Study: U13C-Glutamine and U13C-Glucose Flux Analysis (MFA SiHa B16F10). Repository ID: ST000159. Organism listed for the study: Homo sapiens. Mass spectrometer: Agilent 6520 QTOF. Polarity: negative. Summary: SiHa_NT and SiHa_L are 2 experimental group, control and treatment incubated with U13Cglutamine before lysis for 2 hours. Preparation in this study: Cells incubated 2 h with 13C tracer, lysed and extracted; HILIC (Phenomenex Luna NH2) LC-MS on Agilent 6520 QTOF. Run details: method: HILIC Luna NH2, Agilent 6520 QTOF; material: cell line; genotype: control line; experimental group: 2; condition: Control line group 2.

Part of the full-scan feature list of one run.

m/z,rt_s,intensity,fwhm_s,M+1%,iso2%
729.388,1626,1.0e3,32,-,-
285.048,1627,2.9e3,65,-,-
432.264,1627,2.4e3,65,-,-
617.352,1627,1.9e3,38,-,-
645.354,1627,1.2e3,46,-,-
254.958,1627,1.1e3,12,-,-
248.176,1627,1.0e3,22,-,-
717.386,1627,1.0e3,26,-,-
446.269,1627,1.0e3,20,-,-
715.382,1628,1.2e3,40,-,-
626.333,1628,1.1e3,14,-,-
134.971,1629,1.4e3,14,-,-
819.419,1629,1.1e3,16,-,-
312.986,1630,2.8e3,108,33,-
475.303,1630,2.5e3,52,-,-
591.335,1630,1.5e3,66,-,-
171.140,1630,1.3e3,22,-,-
490.296,1630,1.0e3,21,-,-
449.290,1631,3.3e3,61,38,-
643.363,1631,2.3e3,44,49,-
460.297,1631,1.3e3,32,-,-
390.964,1631,1.1e3,73,-,-
783.424,1631,1.0e3,37,-,-
651.360,1631,1.0e3,32,-,-
461.290,1632,2.5e3,70,-,-
423.273,1632,1.4e3,46,-,-
489.291,1632,1.4e3,54,-,-
202.054,1632,1.1e3,64,-,-
618.345,1632,1.1e3,31,-,-
619.344,1632,1.0e3,39,-,-
174.059,1633,3.2e3,125,-,-
315.255,1633,2.5e3,21,-,-
519.327,1633,1.4e3,39,-,-
537.324,1633,1.1e3,16,-,-
607.380,1634,2.6e3,44,-,-
330.992,1634,2.0e3,13,-,-
699.387,1634,1.9e3,36,-,-
199.170,1634,1.7e3,22,-,-
434.292,1634,1.6e3,41,-,-
463.279,1634,1.6e3,58,-,-
408.990,1634,1.4e3,22,-,-
659.359,1634,1.3e3,31,-,-
669.361,1634,1.1e3,16,-,-
416.269,1635,3.3e3,60,-,-
192.070,1635,2.1e3,65,-,-
271.224,1635,2.1e3,19,-,-
448.266,1635,1.9e3,27,-,-
427.002,1635,1.3e3,22,-,-
735.370,1635,1.2e3,28,-,-
446.276,1635,1.1e3,28,-,-
334.145,1635,1.1e3,20,-,-
459.307,1636,2.4e3,58,-,-
435.279,1636,2.0e3,47,-,-
418.248,1636,1.5e3,26,-,-
673.371,1636,1.4e3,36,53,-
483.297,1636,1.2e3,15,-,-
313.239,1636,1.1e3,21,-,-
349.024,1637,2.0e3,20,-,-
701.380,1637,1.5e3,42,47,55
327.030,1637,1.3e3,12,-,-
444.971,1637,1.2e3,20,-,-
94.039,1638,1.7e3,14,-,-
270.883,1638,1.5e3,46,-,-
347.209,1638,1.3e3,54,-,-
417.268,1638,1.2e3,40,-,-
791.410,1638,1.0e3,44,78,-
269.210,1638,1.0e3,6,-,-
253.021,1639,2.8e3,102,-,-
390.252,1639,1.6e3,64,-,-
233.049,1639,1.5e3,19,-,-
295.158,1639,1.2e3,21,-,-
625.360,1639,1.0e3,41,-,-
447.275,1640,3.2e3,63,-,-
473.288,1640,2.2e3,87,-,-
261.128,1640,1.6e3,64,-,-
494.968,1640,1.4e3,26,-,-
380.976,1640,1.3e3,18,-,-
325.031,1641,2.5e3,26,-,-
609.352,1641,1.5e3,44,-,-
1041.041,1641,1.4e3,39,-,-
196.993,1641,1.4e3,34,-,-
462.282,1641,1.2e3,21,-,-
581.365,1642,1.6e3,46,-,-
304.170,1642,1.5e3,46,-,-
430.973,1642,1.4e3,19,-,-
217.099,1642,1.0e3,19,-,-
517.091,1644,2.9e3,14,-,-
177.042,1645,1.8e3,25,-,-
176.927,1645,1.7e3,43,-,-
404.232,1645,1.7e3,65,-,-
297.154,1645,1.6e3,18,-,-
235.112,1645,1.4e3,71,-,-
493.313,1645,1.2e3,40,-,-
418.255,1645,1.1e3,12,-,-
330.993,1646,1.7e3,39,-,-
150.935,1646,1.4e3,16,-,-
659.366,1646,1.0e3,9,-,-
247.049,1647,1.1e3,17,-,-
279.163,1648,2.2e3,27,-,-
346.121,1648,2.0e3,20,-,-
448.271,1649,1.4e3,29,-,-
545.100,1649,1.1e3,10,-,-
491.303,1650,1.1e3,20,-,-
281.249,1652,1.3e3,15,-,-
177.041,1654,1.7e3,16,-,-
435.273,1654,1.3e3,32,-,-
217.103,1654,1.2e3,14,-,-
196.994,1655,1.4e3,56,-,-
257.929,1655,1.0e3,13,-,-
361.187,1656,1.6e3,19,-,-
354.860,1656,1.0e3,6,-,-
391.279,1657,1.6e3,6,-,-
254.905,1657,1.3e3,6,-,-
433.292,1661,2.7e3,37,-,-
699.389,1661,1.1e3,43,-,-
318.149,1662,1.6e3,124,-,-
304.169,1662,1.4e3,61,-,-
217.101,1662,1.1e3,18,-,-
285.048,1663,2.1e3,10,-,-
325.024,1663,1.4e3,33,-,-
264.007,1663,1.2e3,19,-,-
290.058,1663,1.1e3,23,-,-
152.931,1665,1.0e3,59,-,-
409.159,1665,1.0e3,12,-,-
146.028,1666,2.0e3,116,-,-
427.139,1667,3.0e3,23,-,-
603.065,1667,1.7e3,28,54,34
395.870,1668,1.3e3,5,-,-
434.285,1668,1.1e3,19,-,-
519.323,1668,1.0e3,14,54,-
468.162,1669,2.3e3,13,-,-
235.108,1669,1.2e3,7,-,-
223.029,1669,1.1e3,41,-,-
448.264,1669,1.1e3,32,-,-
636.216,1670,1.1e3,8,-,-
311.112,1671,2.2e3,13,-,-
428.140,1671,1.3e3,18,-,-
361.190,1673,1.2e3,37,-,-
517.113,1673,1.2e3,11,-,-
446.260,1673,1.1e3,7,-,-
254.904,1674,1.2e3,21,-,-
195.907,1674,1.0e3,19,-,-
199.168,1675,1.1e3,29,-,-
291.100,1675,1.1e3,25,-,-
330.988,1677,1.3e3,30,-,-
432.262,1678,1.6e3,29,-,-
433.137,1678,1.4e3,26,-,-
265.293,1678,1.0e3,7,-,-
177.039,1679,1.9e3,77,-,-
395.870,1679,1.6e3,10,-,-
535.808,1679,1.3e3,33,-,-
257.926,1679,1.3e3,27,-,-
247.045,1680,1.6e3,40,-,-
150.935,1680,1.6e3,32,-,-
448.269,1680,1.0e3,20,-,-
120.037,1681,1.4e3,36,-,-
461.291,1685,1.6e3,31,-,-
210.925,1686,2.6e3,32,-,-
287.911,1686,1.4e3,26,-,-
176.930,1686,1.4e3,5,-,-
205.160,1686,1.4e3,19,-,-
354.856,1686,1.2e3,35,-,-
235.181,1687,2.4e3,138,-,-
270.885,1687,1.3e3,39,-,-
261.126,1687,1.2e3,71,-,-
338.897,1689,2.7e3,90,-,-
279.161,1689,1.3e3,14,-,-
265.004,1689,1.1e3,44,-,-
515.152,1690,2.5e3,25,47,-
481.172,1690,1.9e3,38,41,-
311.902,1690,1.7e3,42,-,-
272.884,1690,1.6e3,39,-,-
406.240,1690,1.1e3,14,-,-
413.826,1690,1.0e3,6,-,-
395.868,1692,2.3e3,140,-,-
398.863,1692,2.2e3,146,-,-
817.577,1692,1.0e3,46,-,-
288.909,1693,3.6e3,93,-,-
247.048,1693,1.8e3,8,-,-
366.887,1693,1.3e3,51,-,-
414.871,1694,2.4e3,93,-,-
259.921,1695,1.0e3,92,-,-
436.969,1696,2.1e3,72,-,-
816.575,1696,1.9e3,49,-,-
440.114,1696,1.0e3,35,-,-
476.840,1697,1.7e3,137,37,-
150.934,1697,1.2e3,37,-,-
397.865,1698,2.6e3,144,-,-
264.007,1698,1.5e3,59,-,-
364.889,1699,2.2e3,120,-,-
440.873,1699,1.3e3,44,-,-
842.588,1699,1.3e3,45,61,-
490.801,1699,1.2e3,49,-,-
247.045,1700,1.9e3,5,-,-
539.143,1700,1.3e3,47,-,-
176.927,1700,1.3e3,15,-,-
456.831,1701,2.3e3,133,41,32
257.925,1701,1.2e3,40,-,-
535.805,1701,1.1e3,6,-,-
430.973,1701,1.1e3,17,-,-
287.914,1702,1.3e3,8,-,-
263.100,1702,1.2e3,7,-,-
536.807,1702,1.0e3,115,-,-
534.809,1703,2.6e3,135,-,-
289.059,1703,2.1e3,50,-,-
330.993,1703,1.3e3,8,-,-
517.098,1704,1.5e3,9,-,-
150.938,1704,1.4e3,15,-,-
475.841,1705,2.4e3,146,-,-
517.091,1705,1.5e3,54,-,-
432.263,1706,1.5e3,23,-,-
553.199,1706,1.4e3,5,-,-
254.906,1706,1.1e3,72,-,-
196.909,1707,1.5e3,21,-,-
371.868,1707,1.4e3,21,-,-
539.146,1707,1.1e3,23,-,-
268.153,1708,1.4e3,53,-,-
553.194,1711,2.0e3,19,-,-
535.810,1711,1.2e3,9,-,-
369.241,1714,1.7e3,39,-,-
461.283,1714,1.1e3,6,-,-
287.911,1715,1.2e3,15,-,-
367.243,1718,3.3e3,42,-,-
473.845,1719,1.7e3,133,-,-
361.191,1719,1.4e3,15,-,-
752.562,1719,1.2e3,75,-,-
447.261,1720,1.4e3,23,-,-
602.235,1721,1.8e3,33,36,-
120.037,1723,1.6e3,13,-,-
176.928,1723,1.2e3,29,-,-
134.973,1724,1.3e3,288,-,-
433.289,1724,1.2e3,41,-,-
691.974,1724,1.0e3,73,-,-
233.045,1725,1.8e3,55,-,-
289.060,1726,2.0e3,16,-,-
407.267,1726,1.3e3,29,37,-
196.906,1726,1.3e3,6,-,-
662.225,1726,1.3e3,34,-,-
445.235,1726,1.2e3,7,-,-
353.859,1726,1.0e3,23,-,-
313.250,1727,1.1e3,49,-,-
287.911,1728,1.2e3,73,-,-
535.808,1729,1.0e3,72,-,-
330.988,1730,1.1e3,82,-,-
659.199,1731,2.8e3,80,-,-
407.262,1731,1.6e3,31,-,-
264.006,1731,1.5e3,12,-,-
199.170,1731,1.2e3,54,-,-
752.556,1731,1.1e3,17,73,-
211.079,1732,2.2e3,23,-,-
233.048,1732,1.8e3,11,-,-
249.030,1733,1.5e3,27,-,-
265.006,1733,1.1e3,23,-,-
150.936,1733,1.1e3,36,-,-
465.141,1734,1.9e3,10,-,-
318.148,1734,1.3e3,37,-,-
311.901,1735,1.1e3,25,-,-
432.259,1736,1.2e3,33,-,-
661.198,1737,1.2e3,25,-,-
361.188,1737,1.1e3,25,-,-
289.057,1741,2.1e3,19,-,-
176.931,1743,1.3e3,14,-,-
264.008,1743,1.2e3,16,-,-
192.904,1743,1.0e3,36,-,-
447.274,1744,1.1e3,10,-,-
443.128,1744,1.0e3,15,-,-
241.218,1745,1.1e3,30,-,-
660.201,1746,1.8e3,79,-,-
176.928,1749,1.2e3,42,-,-
747.559,1749,1.1e3,25,-,-
836.544,1749,1.0e3,52,-,-
274.881,1750,1.9e3,44,-,-
1041.041,1752,2.0e3,6,-,-
835.531,1753,1.4e3,15,-,-
433.285,1753,1.0e3,22,-,-
233.048,1754,1.8e3,11,-,-
461.287,1754,1.1e3,17,-,-
199.170,1754,1.0e3,20,-,-
211.078,1755,2.2e3,59,-,-
254.905,1755,1.1e3,35,-,-
673.252,1755,1.1e3,43,-,-
835.541,1756,1.2e3,15,-,-
210.928,1757,3.4e3,80,-,-
176.980,1758,1.1e3,34,-,-
393.290,1759,1.2e3,34,-,-
265.006,1759,1.0e3,8,-,-
517.089,1760,1.6e3,18,-,-
173.076,1761,1.3e3,20,-,-
417.074,1761,1.2e3,10,-,-
249.028,1762,1.6e3,16,-,-
195.033,1763,1.2e3,22,-,-
264.006,1764,1.3e3,25,-,-
289.057,1765,2.0e3,18,-,-
199.169,1765,1.1e3,6,-,-
291.101,1765,1.1e3,23,-,-
174.059,1768,2.1e3,67,-,-
143.107,1768,1.2e3,67,-,-
141.015,1773,1.0e3,72,-,-
432.262,1774,1.0e3,38,-,-
417.071,1775,1.5e3,38,-,-
195.032,1775,1.2e3,7,-,-
177.040,1776,1.8e3,90,-,-
442.134,1779,1.0e3,30,-,-
326.028,1779,1.0e3,55,-,-
235.183,1780,1.5e3,19,-,-
132.936,1780,1.1e3,13,-,-
199.169,1780,1.1e3,9,-,-
443.130,1782,1.1e3,46,-,-
264.008,1785,1.2e3,51,-,-
274.879,1786,1.5e3,26,-,-
195.033,1786,1.2e3,61,-,-
849.615,1786,1.0e3,28,-,-
311.899,1787,1.1e3,22,-,-
770.569,1789,1.3e3,101,56,-
209.068,1790,1.2e3,74,-,-
746.558,1791,1.8e3,103,-,-
334.141,1792,1.2e3,20,-,-
275.106,1793,2.1e3,281,-,-
253.018,1793,2.0e3,10,-,-
194.937,1794,3.1e3,249,-,-
409.240,1794,1.5e3,91,-,-
138.938,1794,1.1e3,91,-,-
247.045,1795,2.7e3,62,-,-
727.577,1795,1.0e3,55,-,-
249.032,1796,1.9e3,30,-,-
863.568,1798,1.2e3,24,-,-
196.907,1799,1.1e3,13,-,-
291.099,1802,1.1e3,14,-,-
326.032,1803,1.0e3,8,-,-
247.047,1804,2.4e3,16,-,-
208.071,1805,2.5e3,289,-,-
788.544,1805,2.1e3,41,-,-
157.123,1805,1.6e3,238,-,-
465.155,1805,1.3e3,9,-,-
794.311,1806,2.2e3,59,-,-
873.674,1807,3.4e3,133,-,-
253.020,1807,1.9e3,88,-,-
829.284,1808,2.5e3,48,-,-
176.982,1808,1.1e3,44,-,-
241.217,1808,1.0e3,15,-,-
176.928,1809,1.4e3,41,-,-
789.547,1812,1.2e3,46,-,-
287.910,1813,1.0e3,72,-,-
285.046,1814,1.9e3,179,-,-
830.286,1814,1.9e3,42,-,-
875.671,1814,1.1e3,8,-,-
793.308,1815,3.3e3,56,-,-
249.034,1815,1.9e3,12,-,-
294.889,1815,1.3e3,70,-,-
831.285,1816,1.8e3,45,-,-
821.602,1816,1.6e3,151,-,-
795.311,1817,1.4e3,54,-,-
267.148,1817,1.3e3,17,-,-
465.151,1819,1.4e3,7,-,-
196.906,1820,1.1e3,16,-,-
120.037,1821,1.7e3,75,-,-
210.929,1822,3.4e3,81,-,-
293.891,1822,1.4e3,32,-,-
845.648,1823,1.1e3,46,-,-
442.134,1824,1.3e3,41,-,-
871.689,1825,3.3e3,134,-,-
761.581,1825,1.2e3,28,-,-
822.588,1826,2.7e3,138,-,-
249.030,1826,1.6e3,16,-,-
763.564,1826,1.3e3,25,59,-
318.149,1827,1.4e3,92,-,-
726.578,1828,2.0e3,130,-,-
872.687,1828,1.9e3,121,-,-
844.605,1829,1.6e3,80,-,-
599.235,1830,1.2e3,18,62,-
874.670,1831,1.9e3,140,-,-
274.879,1832,1.4e3,14,-,-
820.598,1833,2.3e3,158,-,-
174.059,1834,1.7e3,153,-,-
465.148,1834,1.3e3,13,-,-
274.881,1836,1.3e3,110,-,-
356.994,1836,1.2e3,164,-,-
275.107,1838,1.7e3,5,-,-
845.651,1838,1.3e3,35,-,-
249.032,1839,1.8e3,18,-,-
443.130,1839,1.4e3,126,38,-
209.067,1839,1.1e3,28,-,-
1041.042,1841,1.7e3,17,-,-
261.056,1842,1.1e3,26,-,-
267.147,1844,1.2e3,7,-,-
214.915,1844,1.0e3,6,-,-
270.883,1845,1.2e3,85,-,-
599.231,1846,1.3e3,24,-,-
356.990,1847,1.0e3,10,-,-
435.084,1848,2.7e3,5,-,-
326.030,1848,2.6e3,6,-,-
329.090,1848,1.9e3,7,-,-
823.591,1848,1.4e3,90,-,-
373.082,1848,1.4e3,4,-,-
327.032,1848,1.1e3,19,-,-
778.572,1850,1.2e3,179,-,-
727.569,1850,1.1e3,40,-,-
289.059,1851,2.2e3,62,-,-
267.149,1852,1.1e3,31,-,-
850.619,1854,1.5e3,50,-,-
